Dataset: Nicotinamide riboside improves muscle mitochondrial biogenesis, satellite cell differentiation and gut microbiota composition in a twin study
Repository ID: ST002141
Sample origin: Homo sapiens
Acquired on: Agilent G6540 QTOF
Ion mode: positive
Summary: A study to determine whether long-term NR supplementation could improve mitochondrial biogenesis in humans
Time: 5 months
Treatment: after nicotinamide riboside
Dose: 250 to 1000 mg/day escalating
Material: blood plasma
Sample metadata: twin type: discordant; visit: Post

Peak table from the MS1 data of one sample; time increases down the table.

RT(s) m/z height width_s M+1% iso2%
328 730.522 6.4e2 20 - -
328 457.162 6.0e2 13 - -
328 407.334 4.8e2 4 - -
328 89.070 4.0e2 8 - -
329 220.031 1.5e3 11 - -
329 386.124 9.6e2 9 - -
329 145.097 8.7e2 6 - -
329 167.013 8.5e2 17 - -
329 781.636 8.0e2 23 - -
329 750.564 6.6e2 21 - -
329 390.106 6.4e2 4 - -
329 135.045 4.3e2 8 - -
329 244.190 4.2e2 4 - -
329 794.648 4.0e2 13 73 -
329 171.186 4.0e2 20 - -
329 256.177 4.1e2 9 - -
330 195.075 1.7e3 4 - -
330 754.618 6.1e2 12 - -
330 163.061 5.2e2 7 - -
330 334.133 5.1e2 8 - -
330 444.244 5.0e2 5 - -
330 189.089 4.2e2 6 - -
330 237.170 1.1e3 5 - -
330 281.196 4.5e2 11 - -
330 782.641 4.1e2 13 - -
331 221.026 1.3e3 12 - -
331 182.984 8.9e2 4 - -
331 239.150 6.9e2 15 - -
331 358.308 4.6e2 9 - -
332 180.087 1.9e3 13 - -
332 265.024 1.1e3 11 - -
332 79.990 1.0e3 6 - -
332 599.233 4.3e2 6 - -
332 212.143 9.6e2 7 - -
332 161.092 7.3e2 4 - -
332 377.327 5.5e2 8 - -
332 394.163 4.8e2 28 - -
332 751.564 4.7e2 4 - -
333 173.128 8.5e2 6 - -
333 435.323 7.3e2 14 - -
333 226.158 6.1e2 7 - -
333 311.315 4.1e2 8 - -
334 142.098 6.6e2 16 - -
334 532.295 4.4e2 8 - -
335 441.998 1.2e3 2 - -
335 295.001 1.1e3 3 - -
335 463.981 5.8e2 2 - -
335 128.082 5.2e2 15 - -
335 923.013 5.2e2 16 - -
335 272.231 4.5e2 23 - -
335 156.112 4.2e2 4 - -
335 278.125 1.4e3 2 - -
335 148.003 1.1e3 4 - -
335 143.049 8.1e2 3 - -
335 663.452 7.3e2 5 - -
335 308.293 7.0e2 12 - -
335 449.203 5.6e2 6 - -
335 707.488 5.0e2 15 - -
335 132.078 4.9e2 2 - -
335 755.615 4.5e2 7 - -
336 316.983 1.3e3 3 - -
336 251.185 1.2e3 40 - -
336 383.397 7.1e2 6 - -
336 203.102 5.9e2 4 - -
336 336.312 4.9e2 12 - -
337 160.181 6.9e2 7 - -
338 592.317 9.5e2 4 - -
338 230.095 7.4e2 3 - -
338 122.055 5.0e2 5 - -
338 80.947 4.6e2 7 - -
338 295.213 8.9e2 23 - -
338 212.174 5.4e2 3 - -
339 413.266 1.6e3 4 39 -
339 199.129 1.6e3 6 38 -
339 158.965 1.4e3 4 - -
339 132.102 1.4e3 5 - -
339 587.546 4.4e2 9 - -
340 90.976 1.5e3 2 - -
340 372.187 1.5e3 10 20 -
340 105.042 1.4e3 2 - -
340 250.177 1.3e3 3 - -
340 509.219 6.2e2 2 - -
340 469.390 5.5e2 12 - -
340 125.032 5.4e2 3 - -
340 465.195 4.7e2 5 - -
340 644.495 4.3e2 15 - -
340 173.078 1.2e3 4 - -
340 217.155 1.2e3 2 - -
340 133.982 6.3e2 2 - -
340 115.086 5.3e2 13 - -
340 450.316 5.1e2 4 - -
341 161.128 8.3e2 6 - -
341 421.169 8.0e2 9 - -
341 226.161 7.5e2 10 - -
341 501.202 6.4e2 4 - -
341 179.127 6.2e2 5 - -
341 211.143 4.9e2 10 - -
341 377.142 1.6e3 7 21 -
341 436.338 6.8e2 15 - -
342 56.049 1.2e3 7 - -
342 380.337 1.2e3 34 - -
342 231.146 8.6e2 4 - -
342 203.103 8.2e2 6 - -
342 155.081 5.7e2 18 - -
342 708.510 4.7e2 7 - -
342 74.096 4.4e2 6 - -
343 512.415 1.2e3 123 - -
343 333.116 9.3e2 16 - -
343 784.527 9.2e2 6 - -
343 479.216 5.0e2 7 - -
343 57.033 4.9e2 5 - -
343 424.363 1.4e3 34 - -
343 227.175 7.9e2 16 - -
343 237.232 5.5e2 16 - -
343 209.138 5.1e2 5 - -
343 394.167 4.1e2 6 - -
343 127.086 4.1e2 9 - -
344 322.285 6.3e2 14 - -
344 136.061 6.1e2 4 - -
344 285.298 4.7e2 7 - -
345 243.288 6.8e2 18 - -
345 300.201 4.1e2 9 - -
345 628.496 4.1e2 7 - -
345 158.156 4.1e2 4 - -
345 157.170 1.5e3 30 - -
345 527.433 6.6e2 24 - -
345 381.340 4.3e2 12 - -
345 785.529 4.2e2 8 - -
346 378.329 4.9e2 6 - -
346 264.150 1.8e3 2 - -
346 794.521 5.5e2 2 - -
346 237.235 5.3e2 4 - -
346 409.372 5.2e2 21 - -
346 391.345 5.1e2 4 - -
346 209.136 4.6e2 7 - -
347 114.065 1.0e3 5 - -
347 168.123 9.4e2 27 - -
347 615.486 5.1e2 9 - -
347 111.092 4.7e2 6 - -
347 62.929 4.6e2 13 - -
347 679.508 4.3e2 10 - -
348 284.295 1.4e3 29 - -
348 259.093 5.0e2 5 - -
348 378.320 4.0e2 6 - -
348 167.013 1.0e3 9 - -
348 223.154 7.4e2 22 - -
348 159.114 6.5e2 5 - -
348 557.444 4.9e2 15 - -
349 212.103 1.1e3 2 - -
349 336.320 5.6e2 19 - -
349 282.279 4.8e2 22 - -
349 316.321 4.5e2 23 - -
349 237.170 1.2e3 26 - -
349 358.369 6.4e2 18 - -
349 453.398 4.4e2 13 - -
350 182.985 1.1e3 6 - -
350 212.145 9.3e2 18 - -
350 752.506 7.6e2 4 - -
350 565.565 7.2e2 11 - -
350 189.086 6.6e2 13 - -
350 428.384 5.8e2 5 - -
350 497.422 5.3e2 16 - -
350 162.075 4.8e2 3 - -
350 460.241 4.5e2 7 - -
350 289.291 4.0e2 5 - -
351 133.073 2.1e3 2 - -
351 781.640 1.3e3 10 - -
351 382.380 1.2e3 13 - -
351 427.389 1.1e3 2 - -
351 138.058 1.1e3 4 - -
351 86.060 7.9e2 2 - -
351 395.356 7.5e2 26 - -
351 269.161 7.0e2 2 - -
351 178.123 5.3e2 8 - -
351 211.961 5.0e2 4 - -
351 105.073 4.7e2 4 - -
351 116.070 4.4e2 7 - -
351 156.113 4.1e2 16 - -
351 180.086 1.2e3 5 - -
351 142.097 6.5e2 4 - -
351 527.438 4.5e2 5 - -
351 152.116 4.3e2 12 - -
351 184.144 4.3e2 5 - -
352 151.096 2.1e3 48 - -
352 312.326 5.5e2 21 - -
352 285.299 4.2e2 10 - -
353 198.087 1.1e3 4 - -
354 333.300 4.9e2 25 - -
354 469.391 4.4e2 6 - -
354 308.294 6.9e2 15 - -
354 76.039 4.9e2 2 - -
355 364.342 9.4e2 27 - -
355 239.148 8.1e2 22 - -
355 392.289 7.0e2 18 - -
355 136.061 5.9e2 2 - -
356 210.161 6.2e2 12 - -
356 276.193 5.4e2 7 - -
356 127.086 4.6e2 7 - -
356 196.149 4.2e2 13 - -
356 234.999 4.6e2 13 - -
356 229.200 4.5e2 8 - -
356 149.023 4.3e2 20 - -
357 223.118 5.2e2 6 - -
357 280.138 5.0e2 9 - -
357 166.086 4.7e2 7 - -
357 148.096 4.7e2 4 - -
357 350.326 1.2e3 43 - -
357 276.197 5.9e2 13 - -
357 281.194 4.0e2 6 - -
358 295.213 7.6e2 13 - -
358 157.134 7.1e2 7 - -
358 116.071 5.3e2 2 - -
358 162.075 4.1e2 6 - -
359 56.049 1.2e3 4 - -
359 171.077 1.0e3 4 - -
359 308.294 9.4e2 28 - -
359 164.028 7.7e2 3 - -
359 328.159 7.7e2 3 - -
359 142.097 4.9e2 10 - -
359 197.129 4.2e2 3 - -
359 460.240 4.2e2 4 - -
359 391.343 4.1e2 9 - -
359 394.164 9.7e2 6 - -
359 244.191 9.0e2 12 - -
359 143.118 6.9e2 21 - -
359 243.286 5.7e2 10 - -
359 114.065 5.2e2 10 - -
359 572.235 4.9e2 4 - -
359 173.091 4.3e2 4 - -
359 565.560 4.0e2 6 - -
360 189.124 9.2e2 3 - -
360 203.062 6.6e2 5 - -
360 162.125 5.1e2 5 - -
360 784.520 4.7e2 6 - -
360 199.131 8.6e2 6 - -
360 425.372 4.9e2 6 - -
360 179.127 4.0e2 18 - -
361 428.336 7.2e2 7 - -
361 212.142 7.1e2 2 - -
361 187.107 5.6e2 5 - -
362 276.194 5.6e2 5 - -
362 702.535 4.3e2 13 - -
362 122.054 6.2e2 9 - -
362 196.141 5.3e2 5 - -
362 628.502 5.3e2 16 - -
362 152.071 4.1e2 4 - -
363 663.454 1.3e3 24 51 -
363 658.508 6.3e2 9 - -
363 469.392 5.3e2 28 - -
363 208.133 8.3e2 7 - -
363 184.072 6.5e2 11 - -
363 195.149 4.3e2 7 - -
363 437.342 4.0e2 4 - -
364 311.313 6.8e2 7 - -
364 182.962 4.7e2 5 - -
365 395.352 6.2e2 2 - -
365 139.049 5.5e2 7 - -
365 74.096 4.8e2 8 - -
365 198.160 9.9e2 9 - -
365 336.312 5.5e2 3 - -
365 344.231 4.9e2 7 - -
365 62.929 4.6e2 4 - -
366 384.345 7.5e2 3 - -
366 79.989 5.1e2 4 - -
366 377.142 4.3e2 6 - -
367 226.159 7.8e2 54 - -
367 136.112 7.7e2 15 - -
367 166.087 5.2e2 4 - -
367 209.137 5.1e2 13 - -
367 158.964 4.7e2 7 - -
367 172.957 4.5e2 12 - -
367 189.086 5.1e2 7 - -
367 328.894 4.7e2 9 - -
368 193.143 1.1e3 54 - -
368 239.148 7.6e2 7 - -
368 114.054 4.9e2 18 - -
368 199.131 9.6e2 15 - -
368 122.053 5.2e2 4 - -
368 658.515 4.3e2 4 - -
369 152.038 7.8e2 3 - -
369 276.196 7.1e2 11 - -
369 372.189 4.8e2 6 - -
369 351.329 4.4e2 28 - -
370 310.310 2.0e3 38 - -
370 256.263 7.0e2 8 - -
370 708.507 5.7e2 24 - -
370 193.973 5.0e2 4 - -
370 136.061 4.9e2 7 - -
370 197.130 4.8e2 9 - -
370 312.329 4.3e2 10 - -
371 195.185 6.4e2 7 - -
371 181.134 4.1e2 15 - -
371 144.101 4.0e2 8 - -
371 497.424 4.8e2 23 - -
371 153.138 4.5e2 9 - -
372 223.989 1.4e3 10 - -
372 244.191 8.2e2 10 - -
372 162.126 6.6e2 5 - -
372 316.320 4.8e2 10 - -
372 413.265 4.4e2 6 - -
372 272.232 4.2e2 3 - -
373 540.448 8.4e2 15 - -
373 141.959 7.7e2 18 - -
373 309.227 5.7e2 9 - -
373 167.013 9.9e2 15 - -
373 436.341 7.4e2 25 - -
373 225.129 6.6e2 12 - -
373 658.508 5.9e2 9 - -
373 336.321 5.4e2 9 - -
373 300.110 4.6e2 2 - -
374 279.160 6.1e2 10 - -
374 182.961 6.0e2 5 - -
375 125.986 9.8e2 13 - -
375 358.366 8.3e2 27 - -
375 312.919 7.6e2 11 - -
375 571.462 5.2e2 32 - -
375 142.098 4.3e2 12 - -
376 288.290 1.3e3 52 25 -
376 333.298 4.8e2 12 - -
376 122.054 7.3e2 20 - -
376 377.327 7.2e2 11 - -
376 384.401 4.5e2 12 - -
377 309.987 7.4e2 5 - -
378 516.389 9.4e2 21 - -
378 264.120 5.5e2 2 - -
378 782.642 5.2e2 11 - -
378 147.983 4.8e2 12 - -
378 239.151 4.6e2 17 - -
378 159.150 1.7e3 2 - -
378 365.105 1.4e3 4 - -
378 488.130 1.2e3 3 - -
378 499.143 7.8e2 2 - -
378 656.042 7.6e2 2 - -
378 555.981 6.8e2 2 - -
378 472.019 6.2e2 4 - -
378 537.096 5.9e2 3 - -
378 515.108 5.8e2 2 - -
378 150.112 5.7e2 20 - -
378 345.067 4.3e2 2 - -
379 492.125 2.1e3 2 - -
379 191.041 1.7e3 4 - -
379 547.491 1.5e3 11 - -
379 346.058 1.4e3 3 - -
379 809.520 8.4e2 4 - -
379 156.113 6.3e2 6 - -
379 353.073 6.1e2 3 - -
379 160.181 5.5e2 4 - -
379 223.154 5.1e2 21 - -
379 142.095 7.7e2 4 - -
379 89.059 4.0e2 11 - -
380 395.355 7.2e2 4 - -
380 226.049 5.4e2 4 - -
380 102.054 4.3e2 4 - -
380 242.224 4.0e2 9 - -
381 199.130 8.6e2 27 - -
381 378.324 5.5e2 23 - -
381 422.343 4.5e2 8 - -
381 212.145 8.1e2 31 - -
381 453.397 6.4e2 8 - -
381 527.435 6.3e2 42 - -
381 138.057 5.9e2 11 - -
382 190.120 1.8e3 4 - -
382 251.186 1.1e3 8 - -
382 237.234 6.9e2 10 - -
382 152.117 6.7e2 8 - -
382 203.064 5.5e2 10 - -
382 227.176 9.6e2 6 - -
382 223.990 8.9e2 5 - -
382 229.199 5.1e2 12 - -
382 428.383 4.4e2 12 - -
383 336.313 8.2e2 8 - -
383 115.086 5.9e2 6 - -
383 295.214 5.3e2 8 - -
383 513.418 5.2e2 13 - -
383 182.962 5.2e2 12 - -
383 174.124 4.3e2 8 - -
384 225.132 7.2e2 10 - -
384 312.325 5.5e2 34 - -
384 56.049 4.3e2 7 - -
384 755.623 5.6e2 13 - -
384 226.180 5.6e2 6 - -
384 707.493 4.4e2 11 - -
384 114.064 4.4e2 6 - -
385 479.069 1.9e3 3 - -
385 478.064 1.9e3 3 - -
385 1060.006 1.9e3 4 63 -
385 1059.004 1.4e3 4 - -
385 715.007 1.3e3 7 34 -
385 276.195 1.0e3 4 - -
385 116.035 4.0e2 4 - -
385 160.061 1.9e3 3 - -
385 1383.033 1.5e3 4 93 65
385 87.055 1.5e3 3 - -
385 690.024 1.4e3 4 - -
385 824.071 1.4e3 3 - -
385 1436.952 1.3e3 4 89 -
385 344.015 1.2e3 6 - -
385 1382.031 9.3e2 3 - -
385 1075.976 7.1e2 4 - -
385 1405.004 6.7e2 4 94 -
